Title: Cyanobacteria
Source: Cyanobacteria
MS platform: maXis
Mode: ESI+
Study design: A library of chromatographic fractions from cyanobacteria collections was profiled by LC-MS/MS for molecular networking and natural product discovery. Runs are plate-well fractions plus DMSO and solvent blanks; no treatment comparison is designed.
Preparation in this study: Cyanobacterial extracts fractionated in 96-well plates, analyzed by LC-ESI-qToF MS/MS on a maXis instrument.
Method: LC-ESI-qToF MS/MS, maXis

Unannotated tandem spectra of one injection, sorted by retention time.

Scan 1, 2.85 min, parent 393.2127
144.0589 / 723, 149.0272 / 759, 171.1154 / 705, 195.0020 / 705, 219.1032 / 934, 234.0934 / 793, 238.9019 / 688, 257.8953 / 723, 291.1810 / 705, 301.0514 / 759, 315.0656 / 723, 316.9975 / 705, 318.9069 / 934, 329.0489 / 705, 348.1792 / 688, 363.0906 / 723, 391.3038 / 1041, 393.2085 / 9999

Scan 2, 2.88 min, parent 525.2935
120.9656 / 635, 125.0603 / 886, 169.9951 / 702, 233.0774 / 635, 255.0584 / 602, 269.0043 / 702, 293.1371 / 585, 327.1288 / 401, 351.1044 / 803, 386.1201 / 652, 446.1610 / 635, 479.2695 / 719, 509.1381 / 535, 511.1640 / 602, 523.2490 / 535, 523.3016 / 451, 525.2888 / 9999

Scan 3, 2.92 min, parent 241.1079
96.0529 / 405, 127.0358 / 547, 147.9695 / 376, 152.0796 / 419, 162.9746 / 1050, 163.0736 / 482, 165.0909 / 440, 168.0726 / 454, 171.9236 / 397, 180.9851 / 731, 181.0583 / 362, 192.0334 / 419, 196.1015 / 688, 205.1761 / 362, 239.0882 / 639, 239.1241 / 468, 239.2262 / 355, 241.1051 / 9999

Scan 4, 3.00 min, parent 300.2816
99.0604 / 80, 140.1446 / 541, 141.1506 / 131, 193.0472 / 77, 219.0941 / 111, 222.1221 / 100, 234.0748 / 80, 235.1660 / 220, 235.1937 / 102, 244.0936 / 112, 257.2483 / 105, 263.7321 / 196, 264.2341 / 116, 266.0968 / 115, 266.1617 / 80, 275.1968 / 150, 291.7719 / 125, 300.2773 / 9999

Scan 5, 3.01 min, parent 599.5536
95.0566 / 958, 138.1227 / 900, 140.1431 / 3198, 149.9855 / 920, 231.0336 / 920, 283.0297 / 1034, 287.1565 / 920, 325.0993 / 958, 345.1142 / 1474, 348.2981 / 1130, 349.2938 / 900, 374.2961 / 1302, 401.0445 / 996, 401.4791 / 977, 460.4127 / 2261, 486.4296 / 1514, 507.7182 / 1073, 599.5447 / 9999

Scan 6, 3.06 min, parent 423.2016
138.0586 / 448, 192.1447 / 379, 205.1319 / 1503, 208.1261 / 379, 214.0890 / 569, 241.1053 / 9999, 242.1097 / 1024, 243.1011 / 501, 249.1747 / 372, 259.1407 / 372, 268.0900 / 432, 285.1172 / 395, 317.1045 / 364, 357.1690 / 539, 375.1463 / 645, 379.2191 / 379, 421.2206 / 660, 423.2055 / 448

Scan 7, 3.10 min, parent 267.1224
98.0669 / 953, 131.0491 / 933, 137.0605 / 1784, 152.0873 / 1297, 153.0092 / 912, 165.0190 / 1034, 167.0666 / 1034, 171.1133 / 892, 178.9785 / 892, 189.0673 / 1034, 193.0868 / 953, 211.2043 / 892, 218.2033 / 933, 242.1220 / 892, 247.0619 / 973, 248.1361 / 994, 251.1172 / 994, 267.1204 / 9999

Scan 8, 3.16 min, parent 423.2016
137.0981 / 356, 139.0744 / 363, 147.0872 / 363, 147.1259 / 475, 153.0483 / 377, 159.0801 / 412, 165.0519 / 398, 188.0530 / 363, 205.1341 / 719, 207.9825 / 377, 241.1048 / 9999, 241.1796 / 851, 242.1097 / 1472, 258.0970 / 537, 267.0757 / 356, 317.1468 / 482, 421.1871 / 509, 421.2188 / 1026

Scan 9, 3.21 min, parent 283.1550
63.9062 / 338, 96.0551 / 284, 97.0290 / 278, 111.0282 / 272, 153.0518 / 411, 159.0854 / 441, 178.1210 / 1492, 186.1693 / 344, 205.1326 / 9999, 206.1380 / 1056, 206.8076 / 320, 207.1393 / 326, 209.1181 / 302, 221.0881 / 308, 226.0879 / 314, 235.1337 / 290, 236.0685 / 368, 261.1183 / 326

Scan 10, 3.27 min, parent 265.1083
138.9852 / 1096, 139.0394 / 1836, 145.0671 / 685, 146.0679 / 699, 163.0434 / 712, 163.1550 / 740, 168.0675 / 671, 173.0844 / 740, 178.1909 / 699, 189.1264 / 1014, 199.1093 / 876, 203.0974 / 795, 209.0818 / 904, 221.0818 / 822, 242.1433 / 699, 263.1276 / 3479, 263.1619 / 2342, 265.1045 / 9999

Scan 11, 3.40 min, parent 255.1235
103.0723 / 774, 132.8643 / 759, 137.0574 / 1730, 138.0618 / 971, 166.0841 / 759, 167.0345 / 911, 171.0584 / 759, 174.1010 / 774, 177.0980 / 1092, 178.9464 / 1062, 178.9756 / 804, 186.9901 / 774, 195.0802 / 940, 213.9288 / 895, 216.1381 / 774, 224.0574 / 1077, 253.1405 / 1987, 255.1199 / 9999

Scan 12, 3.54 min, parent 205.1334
117.0380 / 800, 127.0088 / 767, 130.0414 / 750, 145.0113 / 1017, 147.1160 / 817, 153.0532 / 1150, 157.9548 / 750, 170.0315 / 967, 177.0891 / 1133, 178.1185 / 4067, 179.1271 / 1216, 180.9804 / 1800, 184.9720 / 783, 186.0786 / 817, 186.9599 / 800, 198.9940 / 917, 203.1041 / 3601, 205.1313 / 9999

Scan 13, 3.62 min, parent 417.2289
147.1186 / 579, 163.0585 / 539, 165.0650 / 589, 176.0771 / 489, 178.0894 / 519, 189.0834 / 769, 219.0652 / 539, 231.0968 / 669, 252.0038 / 519, 261.1437 / 489, 285.1204 / 789, 299.1245 / 519, 301.1382 / 569, 330.2414 / 649, 343.2210 / 629, 357.9291 / 500, 415.2063 / 2158, 417.2247 / 9999

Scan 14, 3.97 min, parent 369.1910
111.0049 / 898, 133.1028 / 1134, 159.1201 / 961, 174.1541 / 819, 191.0702 / 1181, 212.2056 / 850, 214.1235 / 819, 227.1033 / 1118, 235.1239 / 1244, 265.1474 / 1229, 269.0795 / 1197, 274.8893 / 1023, 288.1764 / 850, 291.1947 / 929, 327.1711 / 1260, 351.1517 / 1401, 353.1712 / 1213, 369.1866 / 9999

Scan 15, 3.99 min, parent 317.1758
109.1028 / 572, 131.0893 / 681, 137.0934 / 464, 149.0931 / 630, 157.1007 / 572, 163.0075 / 449, 187.0390 / 464, 195.1086 / 493, 209.1329 / 558, 210.1003 / 456, 243.1319 / 594, 255.1413 / 485, 255.1763 / 623, 279.1737 / 986, 297.1866 / 913, 298.1833 / 493, 315.1946 / 1434, 317.1718 / 9999

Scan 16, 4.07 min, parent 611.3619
187.0637 / 710, 226.0308 / 645, 230.1307 / 645, 234.1182 / 823, 300.1237 / 661, 303.3181 / 645, 306.1707 / 742, 314.1977 / 839, 317.1733 / 9999, 318.1744 / 3095, 319.1796 / 1064, 335.0513 / 677, 339.1844 / 806, 369.1273 / 677, 399.2542 / 726, 433.1809 / 726, 435.1945 / 693, 595.3961 / 742

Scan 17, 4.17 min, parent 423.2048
162.9772 / 880, 165.0213 / 915, 175.0302 / 862, 202.9983 / 1091, 220.1094 / 880, 229.1143 / 1003, 233.1599 / 915, 291.0322 / 862, 302.1788 / 880, 328.0385 / 898, 353.2300 / 933, 377.2477 / 915, 382.1420 / 1003, 411.1005 / 898, 420.2458 / 1232, 421.2454 / 1338, 421.3271 / 1074, 423.2028 / 9999

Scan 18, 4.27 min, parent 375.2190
151.0352 / 1789, 179.0686 / 1711, 189.0896 / 3999, 191.0680 / 2788, 216.1176 / 1605, 221.1145 / 2368, 229.1190 / 3053, 231.0978 / 4079, 233.1052 / 1552, 246.1230 / 5923, 255.1178 / 1737, 263.1255 / 1658, 286.1578 / 2237, 287.1575 / 2210, 327.1544 / 4105, 337.1764 / 1605, 356.2018 / 2078, 373.1967 / 9999

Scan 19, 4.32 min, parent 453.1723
98.9716 / 820, 106.0724 / 720, 224.0483 / 760, 230.8140 / 700, 254.0301 / 880, 265.0468 / 780, 291.0865 / 880, 307.1327 / 740, 310.0451 / 940, 329.2043 / 740, 357.1653 / 880, 361.1484 / 780, 375.1284 / 820, 375.1699 / 760, 437.1931 / 740, 450.7376 / 740, 451.0921 / 780, 453.1690 / 9999

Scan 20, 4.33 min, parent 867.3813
396.0236 / 643, 437.1923 / 1191, 438.2183 / 1050, 453.1678 / 9999, 453.2971 / 940, 454.1670 / 5107, 455.1751 / 1881, 468.8875 / 611, 499.1632 / 627, 505.2112 / 737, 617.8221 / 721, 635.2584 / 768, 656.2064 / 611, 723.0791 / 611, 729.3061 / 705, 768.3704 / 659, 778.3943 / 643, 865.5085 / 627

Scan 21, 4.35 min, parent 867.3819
129.0901 / 395, 172.8097 / 359, 174.9934 / 368, 175.0356 / 359, 342.0571 / 395, 390.9348 / 368, 423.2186 / 386, 437.1919 / 1833, 438.1997 / 561, 453.0643 / 377, 453.1695 / 9999, 453.2770 / 430, 454.1729 / 2622, 454.8411 / 421, 455.1647 / 1605, 456.1635 / 500, 743.2127 / 465, 836.6693 / 377

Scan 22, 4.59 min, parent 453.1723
107.9664 / 495, 133.0684 / 485, 135.0247 / 506, 177.0936 / 495, 184.1349 / 526, 187.1124 / 495, 221.1053 / 526, 229.0356 / 506, 229.1350 / 454, 293.1406 / 588, 317.2067 / 464, 352.1906 / 475, 355.1963 / 506, 383.2100 / 1166, 385.0221 / 516, 438.0404 / 464, 451.2984 / 723, 453.1667 / 9999

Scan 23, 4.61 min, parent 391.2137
65.9944 / 792, 151.0389 / 1623, 175.0717 / 974, 189.0844 / 1156, 191.0687 / 9999, 207.0596 / 1000, 245.1156 / 4104, 247.1339 / 2065, 248.1269 / 844, 285.1121 / 1039, 285.1466 / 818, 287.1612 / 1013, 303.1214 / 1506, 331.1820 / 883, 355.1889 / 1987, 357.1910 / 792, 372.2152 / 805, 389.2274 / 1987

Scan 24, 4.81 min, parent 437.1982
79.0105 / 550, 105.0763 / 589, 211.0996 / 618, 255.0649 / 502, 267.0364 / 531, 267.2153 / 415, 278.1925 / 415, 299.1930 / 405, 339.3086 / 454, 344.9558 / 550, 347.1625 / 473, 365.1492 / 444, 379.1786 / 463, 383.1304 / 482, 390.8959 / 656, 396.4192 / 502, 435.2334 / 782, 437.1933 / 9999

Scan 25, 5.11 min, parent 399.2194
153.0516 / 473, 173.1236 / 415, 187.1479 / 324, 215.7695 / 324, 217.0842 / 402, 310.1570 / 344, 321.1017 / 597, 323.0961 / 421, 339.1941 / 9999, 340.1975 / 2561, 341.2000 / 337, 350.1247 / 350, 357.2005 / 1913, 358.2000 / 350, 359.2038 / 590, 397.2196 / 1816, 397.2838 / 337, 399.2170 / 3540

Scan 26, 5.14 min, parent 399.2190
161.1453 / 258, 165.0881 / 382, 205.1221 / 301, 279.1589 / 354, 285.1274 / 511, 295.1449 / 263, 304.0951 / 277, 311.1535 / 282, 321.0986 / 507, 339.0525 / 263, 339.1936 / 9999, 340.1957 / 1888, 341.1983 / 464, 357.2014 / 1387, 358.2122 / 559, 397.2205 / 4091, 397.2960 / 445, 399.2149 / 3901

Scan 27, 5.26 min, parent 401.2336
100.0755 / 1053, 125.0217 / 1113, 127.0380 / 1034, 153.0545 / 1590, 195.0022 / 1034, 195.0995 / 1252, 205.0854 / 2883, 225.1099 / 1074, 245.1141 / 1451, 299.1579 / 1332, 321.0984 / 1272, 322.2176 / 1034, 323.1035 / 1332, 339.1890 / 1550, 364.7768 / 1133, 398.2269 / 1093, 399.2167 / 3081, 401.2299 / 9999

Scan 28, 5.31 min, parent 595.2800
111.0447 / 807, 193.0835 / 743, 226.9200 / 759, 236.9832 / 743, 291.1982 / 775, 317.0796 / 711, 333.1482 / 872, 337.1234 / 743, 401.1290 / 840, 407.1467 / 727, 459.5171 / 727, 490.3350 / 856, 557.1723 / 743, 566.0112 / 792, 574.1754 / 711, 592.6787 / 953, 593.3331 / 1034, 595.2727 / 9999

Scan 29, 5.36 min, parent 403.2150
159.0785 / 892, 164.0786 / 1061, 177.0891 / 1369, 180.0741 / 1000, 181.0825 / 1031, 193.0854 / 1384, 194.0889 / 1246, 205.0841 / 9999, 206.0879 / 1369, 245.1167 / 5522, 246.1191 / 1200, 266.2176 / 892, 270.1386 / 892, 299.1622 / 1200, 339.1584 / 1046, 357.1655 / 1215, 401.2249 / 2693, 403.2184 / 3029

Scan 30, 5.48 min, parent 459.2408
107.9686 / 980, 164.1224 / 1155, 219.0680 / 1133, 245.1201 / 1002, 253.0917 / 1045, 269.1351 / 980, 283.1776 / 1242, 303.0925 / 1067, 331.1315 / 1220, 339.1881 / 1307, 383.9100 / 1002, 391.9225 / 1024, 399.2156 / 1394, 400.2176 / 980, 401.2367 / 1002, 423.5045 / 1155, 439.2328 / 1133, 459.2353 / 9999

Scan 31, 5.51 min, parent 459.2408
115.0781 / 3486, 149.1337 / 3091, 195.1214 / 3025, 214.0679 / 4340, 225.0079 / 3025, 253.1229 / 3287, 257.2038 / 4538, 289.2041 / 3025, 307.0690 / 3747, 317.1886 / 3091, 319.8634 / 3222, 328.1317 / 3025, 383.1571 / 3683, 399.2124 / 9999, 400.2134 / 8679, 415.2007 / 3222, 429.2781 / 3025, 457.2595 / 3091

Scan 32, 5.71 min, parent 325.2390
81.0509 / 1257, 119.0838 / 2292, 161.0953 / 1561, 181.0555 / 1055, 181.1626 / 953, 201.0911 / 1116, 209.0513 / 1561, 229.0717 / 1318, 239.2466 / 994, 245.1253 / 1034, 247.1832 / 1014, 268.9522 / 1014, 285.2769 / 1542, 286.2783 / 1156, 286.7523 / 953, 291.1844 / 933, 306.1875 / 953, 325.2367 / 9999

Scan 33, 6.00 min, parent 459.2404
102.9086 / 488, 115.0741 / 524, 139.0743 / 506, 195.1078 / 552, 257.1906 / 635, 333.0945 / 653, 339.1910 / 2263, 340.2059 / 929, 355.1665 / 773, 357.2057 / 745, 375.1896 / 506, 399.2126 / 9999, 400.2169 / 1932, 401.2207 / 543, 427.2194 / 497, 456.2655 / 1122, 457.2829 / 773, 459.2361 / 5170

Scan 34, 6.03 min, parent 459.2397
147.1160 / 494, 196.1292 / 386, 205.1730 / 342, 231.1640 / 380, 245.0909 / 297, 249.1537 / 348, 250.1395 / 323, 339.1909 / 1532, 340.1958 / 930, 347.1810 / 443, 361.1823 / 348, 364.1494 / 297, 399.2153 / 9999, 400.2167 / 2488, 401.2183 / 538, 456.7736 / 437, 457.2605 / 348, 459.2360 / 5937

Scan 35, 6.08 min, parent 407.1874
165.0536 / 1291, 169.1031 / 522, 205.0816 / 2893, 206.0857 / 842, 247.1309 / 2134, 257.1416 / 494, 259.1297 / 705, 260.1346 / 476, 287.1641 / 458, 293.1208 / 503, 317.1360 / 650, 333.2036 / 568, 364.1307 / 568, 367.1449 / 485, 405.1704 / 467, 405.2319 / 1318, 405.3556 / 531, 407.1822 / 9999

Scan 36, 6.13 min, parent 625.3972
138.0226 / 881, 149.9617 / 859, 163.1577 / 1006, 220.9341 / 944, 230.0855 / 881, 240.0482 / 901, 279.1964 / 944, 315.1935 / 1090, 333.8793 / 985, 349.8011 / 881, 357.2161 / 1803, 374.2038 / 1027, 461.0167 / 881, 462.3081 / 944, 465.1841 / 901, 578.1129 / 859, 622.0493 / 881, 625.3951 / 9999

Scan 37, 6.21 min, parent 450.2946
115.0787 / 2073, 123.0455 / 1445, 127.0359 / 1629, 153.0115 / 1518, 157.0633 / 1592, 195.0358 / 2185, 204.1001 / 1482, 211.1317 / 1704, 231.1403 / 1555, 235.0908 / 1518, 265.1765 / 1666, 320.1670 / 1926, 355.0882 / 1445, 373.1933 / 1482, 420.2510 / 1629, 439.8719 / 1741, 440.1683 / 1518, 450.2905 / 9999

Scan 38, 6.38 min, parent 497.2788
99.0805 / 695, 139.0791 / 725, 152.0821 / 725, 205.0564 / 695, 219.0593 / 785, 226.9521 / 831, 330.0930 / 846, 341.4078 / 680, 350.1657 / 770, 357.1123 / 695, 368.1679 / 801, 379.2144 / 1057, 442.4215 / 785, 469.1931 / 725, 494.4294 / 1027, 494.5645 / 1012, 495.3031 / 1103, 497.2726 / 9999

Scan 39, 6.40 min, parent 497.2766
119.0882 / 626, 191.1002 / 587, 226.9488 / 575, 242.1183 / 600, 261.1145 / 536, 285.1403 / 600, 298.1061 / 562, 314.2079 / 600, 324.1712 / 562, 328.2296 / 549, 357.1723 / 600, 381.2161 / 575, 402.0224 / 626, 418.3919 / 626, 482.3772 / 587, 495.2699 / 626, 495.5689 / 779, 497.2732 / 9999

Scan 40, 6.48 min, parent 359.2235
111.0030 / 1205, 135.0746 / 1108, 161.1362 / 1661, 173.1342 / 1108, 176.0818 / 1189, 189.0896 / 1743, 190.0907 / 1286, 230.1277 / 9999, 231.1334 / 1302, 247.1300 / 1449, 262.1145 / 1384, 265.2494 / 1172, 271.1295 / 5551, 339.1939 / 1302, 339.3060 / 1075, 357.2047 / 1531, 357.3024 / 1238, 359.2220 / 2605

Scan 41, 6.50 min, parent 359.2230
111.0048 / 985, 135.0767 / 1328, 137.0956 / 1105, 151.0376 / 1254, 161.1330 / 1059, 176.0794 / 1373, 189.0877 / 2746, 190.0947 / 1477, 229.1170 / 2284, 230.1282 / 9999, 231.0995 / 1075, 231.1276 / 1119, 247.1264 / 1224, 271.1346 / 8446, 272.1313 / 1567, 318.2439 / 1059, 341.2063 / 3225, 359.2195 / 4074

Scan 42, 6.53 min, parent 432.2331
99.0803 / 164, 120.0958 / 181, 165.0849 / 161, 187.0795 / 175, 226.9471 / 154, 253.1071 / 157, 270.7534 / 154, 305.1260 / 154, 317.2178 / 168, 327.1303 / 157, 339.0809 / 234, 342.7337 / 164, 355.8753 / 164, 366.2259 / 171, 371.2201 / 359, 415.2016 / 164, 429.3772 / 168, 432.2267 / 9999

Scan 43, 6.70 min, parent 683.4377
153.0597 / 903, 206.1009 / 720, 273.0777 / 781, 301.1403 / 1041, 348.2338 / 888, 361.2730 / 750, 375.1976 / 720, 384.1794 / 842, 395.2751 / 704, 405.2322 / 842, 484.7673 / 781, 558.9878 / 720, 569.2742 / 704, 639.0410 / 750, 642.0986 / 827, 680.2891 / 934, 681.3671 / 827, 683.4346 / 9999

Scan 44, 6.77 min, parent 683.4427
153.1098 / 186, 171.1182 / 162, 226.9501 / 358, 258.1474 / 186, 363.2541 / 175, 369.2150 / 260, 371.1684 / 202, 401.1651 / 165, 406.3160 / 189, 428.6647 / 196, 462.8556 / 246, 512.7678 / 165, 524.7808 / 165, 562.9662 / 172, 565.3488 / 165, 597.3314 / 243, 643.7184 / 192, 683.4332 / 9999

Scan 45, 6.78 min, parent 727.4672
150.0663 / 255, 195.7756 / 249, 231.1159 / 281, 285.1606 / 281, 311.1602 / 236, 369.2281 / 255, 379.1827 / 243, 385.1591 / 249, 423.2098 / 262, 443.0962 / 268, 508.3381 / 300, 587.2888 / 364, 614.2006 / 262, 712.3184 / 243, 724.3367 / 268, 724.6259 / 230, 725.3923 / 243, 727.4568 / 9999

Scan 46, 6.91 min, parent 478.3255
153.0925 / 521, 165.1259 / 480, 201.1222 / 459, 203.0972 / 438, 272.0095 / 469, 286.1426 / 448, 301.1758 / 459, 315.9637 / 532, 380.1946 / 521, 433.2611 / 626, 434.2584 / 594, 435.3245 / 459, 449.2843 / 761, 454.2842 / 626, 461.4005 / 459, 462.3116 / 480, 476.1897 / 459, 478.3203 / 9999

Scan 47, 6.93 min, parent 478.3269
147.1088 / 231, 162.9947 / 221, 209.0830 / 201, 258.1287 / 206, 276.0984 / 216, 307.0902 / 251, 321.1964 / 221, 321.2321 / 307, 330.2048 / 221, 338.2351 / 226, 364.0926 / 226, 390.1983 / 236, 409.2375 / 211, 434.2596 / 905, 435.2568 / 438, 449.2817 / 438, 450.2926 / 332, 478.3202 / 9999

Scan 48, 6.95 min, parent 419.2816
93.0723 / 130, 98.0391 / 117, 131.0169 / 135, 135.0803 / 138, 144.0757 / 138, 183.1317 / 145, 229.1682 / 117, 233.1109 / 181, 242.1306 / 138, 279.0965 / 140, 289.0995 / 202, 320.1865 / 163, 326.0983 / 128, 329.1930 / 117, 354.8026 / 117, 367.1563 / 122, 417.2576 / 197, 419.2761 / 9999

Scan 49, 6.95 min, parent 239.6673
133.8343 / 4143, 143.0728 / 3940, 151.1116 / 3737, 165.1043 / 5757, 181.0957 / 4242, 194.9187 / 4042, 197.9733 / 4143, 203.1142 / 5252, 204.1149 / 4343, 211.1256 / 5252, 211.9738 / 3940, 213.0502 / 3940, 217.9617 / 5557, 218.1363 / 5659, 221.1556 / 4547, 222.0771 / 6364, 225.1456 / 9999, 235.1239 / 4547

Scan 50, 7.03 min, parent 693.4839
207.1021 / 714, 220.9324 / 782, 289.1945 / 714, 304.1226 / 748, 311.0970 / 765, 341.2046 / 663, 363.1972 / 646, 461.3110 / 714, 465.2565 / 663, 466.2187 / 799, 492.9124 / 663, 501.7496 / 663, 577.3469 / 680, 644.2335 / 986, 675.2590 / 680, 691.2581 / 782, 691.4380 / 663, 693.4754 / 9999

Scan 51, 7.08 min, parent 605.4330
158.9670 / 7583, 221.1349 / 8105, 274.9158 / 6552, 279.1694 / 8446, 289.1842 / 7416, 294.1741 / 8620, 300.1922 / 7931, 315.2106 / 7757, 345.1518 / 7583, 353.0578 / 6894, 373.1952 / 9310, 400.9377 / 7068, 433.8600 / 9999, 449.2924 / 6723, 521.3256 / 7583, 584.9659 / 7757, 602.3428 / 7757, 603.5528 / 6552

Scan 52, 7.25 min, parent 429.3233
154.0647 / 306, 179.0663 / 422, 191.1006 / 401, 213.1321 / 313, 230.0343 / 313, 233.1237 / 320, 243.1171 / 306, 255.1640 / 313, 276.1917 / 320, 315.2288 / 554, 323.2194 / 342, 331.2073 / 364, 368.8944 / 510, 381.8545 / 393, 390.1168 / 320, 427.2225 / 393, 427.2861 / 313, 429.3194 / 9999

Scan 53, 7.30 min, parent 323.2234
148.0883 / 994, 149.0515 / 915, 149.0941 / 6640, 150.0957 / 1120, 176.1194 / 899, 180.1131 / 3327, 191.1444 / 867, 195.0969 / 2272, 203.1770 / 867, 208.1376 / 867, 209.1153 / 2129, 221.1172 / 1830, 235.1298 / 1151, 249.1469 / 3928, 305.2055 / 1688, 306.2577 / 915, 321.2361 / 2966, 323.2203 / 9999

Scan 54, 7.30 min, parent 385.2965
107.0450 / 1416, 111.0073 / 882, 125.0225 / 1747, 127.0402 / 992, 137.0236 / 845, 141.0547 / 1526, 153.0531 / 2942, 155.0766 / 827, 165.0904 / 1177, 169.0832 / 1636, 209.1137 / 827, 211.1028 / 864, 237.1123 / 4318, 239.1255 / 1396, 271.1136 / 2832, 272.1382 / 901, 305.2067 / 1360, 385.2915 / 9999

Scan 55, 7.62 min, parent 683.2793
147.1258 / 5472, 226.9480 / 5850, 375.2551 / 4624, 461.3323 / 4624, 462.2005 / 4246, 485.7930 / 5094, 495.1948 / 5756, 533.2136 / 5756, 579.2628 / 6701, 580.2661 / 7074, 596.2603 / 4716, 605.2311 / 5850, 624.2543 / 6417, 663.5936 / 5850, 665.2478 / 9999, 666.2688 / 6979, 679.4167 / 5472, 679.4597 / 4340

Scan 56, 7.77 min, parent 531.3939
251.7478 / 7756, 259.1596 / 8445, 262.1931 / 8445, 262.9381 / 7932, 305.1717 / 8101, 317.1360 / 7587, 325.1503 / 7587, 349.1815 / 8445, 360.7283 / 7932, 362.2382 / 7756, 368.7103 / 8445, 396.2054 / 7587, 401.1850 / 7587, 424.2791 / 7756, 432.2242 / 8790, 464.8484 / 7756, 481.0320 / 7587, 482.7709 / 9999

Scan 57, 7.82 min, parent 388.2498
125.0228 / 649, 148.1175 / 534, 176.1221 / 548, 177.0743 / 592, 178.1113 / 664, 198.0605 / 592, 221.1701 / 880, 236.1571 / 678, 243.1449 / 548, 250.2315 / 620, 252.8926 / 534, 271.1068 / 606, 276.1299 / 664, 306.2195 / 721, 330.3321 / 534, 374.3079 / 664, 386.3714 / 534, 388.2455 / 9999

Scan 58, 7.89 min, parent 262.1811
91.0158 / 695, 111.9695 / 677, 149.0682 / 865, 172.9952 / 977, 176.0934 / 996, 177.8587 / 789, 190.9736 / 733, 200.9162 / 714, 213.0473 / 695, 238.0444 / 752, 238.1120 / 959, 245.2323 / 827, 260.1216 / 714, 260.1979 / 733, 262.1794 / 9999

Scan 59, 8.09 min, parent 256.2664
53.0692 / 83, 100.9337 / 85, 123.1205 / 71, 139.9866 / 88, 143.0837 / 71, 157.0582 / 74, 165.9969 / 78, 186.9275 / 76, 209.0804 / 78, 218.1971 / 80, 221.9557 / 71, 224.1524 / 116, 224.2180 / 93, 240.2670 / 71, 252.9811 / 74, 253.9665 / 100, 254.1632 / 97, 256.2647 / 9999

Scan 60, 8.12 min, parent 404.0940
105.0717 / 559, 108.9676 / 559, 110.9598 / 571, 131.0829 / 535, 152.0721 / 559, 155.0614 / 462, 166.0838 / 583, 173.0134 / 583, 182.0799 / 486, 215.0477 / 535, 226.9649 / 486, 235.0994 / 437, 283.2645 / 437, 306.1944 / 559, 332.2549 / 437, 399.7905 / 462, 402.0941 / 6074, 404.0895 / 9999
